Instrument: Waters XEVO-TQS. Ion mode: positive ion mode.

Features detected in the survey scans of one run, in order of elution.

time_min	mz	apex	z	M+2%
2.13	402.156	7.7e6	-	-
2.13	149.208	7.5e6	-	-
2.13	337.319	7.2e6	-	-
2.13	345.448	7.2e6	-	-
2.13	329.958	7.2e6	-	-
2.13	337.895	7.1e6	-	-
2.13	184.923	7.0e6	-	-
2.13	375.146	7.0e6	-	-
2.13	190.811	6.8e6	-	-
2.13	287.203	6.7e6	-	-
2.13	185.115	6.7e6	-	-
2.13	302.628	6.6e6	-	-
2.13	337.831	6.6e6	-	-
2.13	329.702	6.5e6	-	-
2.13	330.022	6.5e6	-	-
2.13	302.052	6.5e6	-	-
2.13	154.712	6.4e6	-	-
2.13	190.875	6.3e6	-	-
2.13	346.856	6.3e6	-	-
2.13	416.621	6.3e6	-	-
2.13	416.941	6.2e6	-	-
2.13	329.190	6.2e6	-	-
2.13	242.783	6.1e6	-	-
2.13	301.988	6.1e6	-	-
2.13	191.195	6.1e6	-	-
2.13	330.150	6.0e6	-	-
2.13	279.970	6.0e6	-	-
2.13	434.735	6.0e6	-	-
2.13	386.987	6.0e6	-	-
2.13	338.087	6.0e6	-	-
2.13	417.005	6.0e6	-	-
2.13	262.945	6.0e6	-	-
2.13	191.067	5.9e6	-	-
2.13	328.870	5.9e6	-	-
2.13	216.925	5.8e6	-	-
2.13	374.186	5.7e6	-	-
2.13	351.912	5.7e6	-	-
2.13	335.911	5.7e6	-	-
2.13	408.045	5.5e6	-	-
2.13	313.957	5.5e6	-	-
